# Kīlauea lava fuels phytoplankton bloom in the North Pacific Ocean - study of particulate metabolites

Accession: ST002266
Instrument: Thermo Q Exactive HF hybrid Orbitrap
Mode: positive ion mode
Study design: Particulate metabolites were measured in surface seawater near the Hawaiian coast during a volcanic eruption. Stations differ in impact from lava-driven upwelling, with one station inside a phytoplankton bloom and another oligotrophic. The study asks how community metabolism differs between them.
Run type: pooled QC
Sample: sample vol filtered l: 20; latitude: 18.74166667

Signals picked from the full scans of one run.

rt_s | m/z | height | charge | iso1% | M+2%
425 | 781.351 | 4.1e4 | - | - | -
425 | 298.157 | 4.7e4 | - | - | -
425 | 219.143 | 4.5e4 | - | - | -
425 | 141.983 | 3.8e4 | - | - | -
425 | 99.014 | 3.5e4 | - | - | -
426 | 102.041 | 8.0e4 | - | - | -
426 | 222.597 | 6.1e4 | - | - | -
427 | 456.275 | 3.5e5 | 1 | 28 | -
427 | 102.027 | 7.6e4 | - | - | -
427 | 95.050 | 3.4e5 | - | - | -
427 | 188.563 | 2.5e5 | - | - | -
428 | 156.991 | 2.0e5 | - | - | -
428 | 224.012 | 1.4e5 | - | - | -
428 | 209.077 | 8.4e4 | - | - | -
428 | 102.092 | 7.2e4 | - | - | -
428 | 144.971 | 3.5e4 | - | - | -
428 | 122.538 | 3.3e4 | - | - | -
428 | 141.983 | 4.0e4 | - | - | -
428 | 155.994 | 2.2e5 | - | - | -
428 | 197.020 | 4.0e4 | - | - | -
429 | 111.522 | 5.8e4 | - | - | -
429 | 223.138 | 1.5e5 | - | - | -
429 | 148.106 | 1.7e5 | 1 | 13 | -
429 | 102.027 | 5.7e4 | - | - | -
430 | 123.046 | 1.8e5 | - | - | -
430 | 214.986 | 4.1e4 | - | - | -
430 | 180.544 | 3.5e4 | - | - | -
430 | 156.991 | 2.0e5 | - | - | -
431 | 111.021 | 4.7e5 | - | - | -
431 | 315.158 | 4.7e4 | - | - | -
432 | 214.986 | 4.0e4 | - | - | -
432 | 188.563 | 2.4e5 | - | - | -
432 | 183.989 | 5.6e4 | - | - | -
432 | 637.308 | 5.4e4 | - | - | -
432 | 141.983 | 4.7e4 | - | - | -
433 | 95.050 | 3.4e5 | - | - | -
433 | 111.021 | 4.7e5 | - | - | -
433 | 188.563 | 2.2e5 | - | - | -
433 | 102.041 | 8.1e4 | - | - | -
434 | 94.546 | 1.5e5 | - | - | -
434 | 156.991 | 1.9e5 | - | - | -
434 | 212.165 | 2.1e5 | 1 | 15 | -
434 | 230.175 | 1.4e5 | - | - | -
434 | 102.028 | 7.6e4 | - | - | -
434 | 102.092 | 7.5e4 | - | - | -
434 | 217.144 | 5.4e4 | - | - | -
435 | 158.154 | 1.6e5 | - | - | -
435 | 197.020 | 4.8e4 | - | - | -
435 | 337.143 | 4.5e4 | - | - | -
435 | 111.021 | 4.6e5 | - | - | -
436 | 99.988 | 3.4e4 | - | - | -
436 | 208.133 | 5.5e4 | - | - | -
437 | 287.141 | 3.4e4 | - | - | -
437 | 156.991 | 2.2e5 | - | - | -
437 | 209.077 | 7.3e4 | - | - | -
437 | 111.024 | 3.8e4 | - | - | -
437 | 102.041 | 6.9e4 | - | - | -
438 | 94.546 | 1.4e5 | - | - | -
438 | 222.599 | 5.2e4 | - | - | -
438 | 111.522 | 4.3e4 | - | - | -
438 | 300.106 | 3.7e4 | - | - | -
439 | 290.964 | 3.6e4 | - | - | -
439 | 199.566 | 6.8e4 | - | - | -
439 | 188.563 | 2.2e5 | - | - | -
439 | 197.020 | 4.7e4 | - | - | -
440 | 141.984 | 4.8e4 | - | - | -
441 | 95.050 | 3.0e5 | - | - | -
441 | 260.113 | 1.3e5 | - | - | -
441 | 342.264 | 1.1e5 | 1 | 17 | -
442 | 111.021 | 4.9e5 | - | - | -
442 | 102.092 | 6.4e4 | - | - | -
442 | 141.983 | 4.2e4 | - | - | -
443 | 95.050 | 2.9e5 | - | - | -
443 | 191.107 | 3.5e4 | - | - | -
443 | 94.546 | 1.5e5 | - | - | -
443 | 111.522 | 4.5e4 | - | - | -
443 | 141.983 | 4.2e4 | - | - | -
444 | 218.157 | 5.9e4 | - | - | -
444 | 182.136 | 4.7e5 | - | - | -
444 | 156.991 | 2.1e5 | - | - | -
444 | 197.020 | 4.5e4 | - | - | -
444 | 102.533 | 3.9e5 | - | - | -
445 | 95.050 | 4.3e5 | - | - | -
445 | 111.541 | 3.2e5 | - | - | -
445 | 138.995 | 1.5e5 | - | - | -
445 | 220.079 | 1.1e5 | - | - | -
445 | 216.196 | 9.3e4 | - | - | -
445 | 158.003 | 5.3e5 | - | - | -
445 | 111.021 | 5.2e5 | - | - | -
445 | 183.989 | 5.4e4 | - | - | -
445 | 140.143 | 3.3e4 | - | - | -
445 | 141.983 | 5.3e4 | - | - | -
445 | 99.014 | 3.3e4 | - | - | -
446 | 95.050 | 3.8e5 | - | - | -
446 | 167.548 | 1.1e5 | - | - | -
446 | 188.563 | 2.9e5 | - | - | -
446 | 156.991 | 1.9e5 | - | - | -
446 | 101.079 | 3.5e4 | - | - | -
446 | 102.092 | 7.1e4 | - | - | -
446 | 111.522 | 5.6e4 | - | - | -
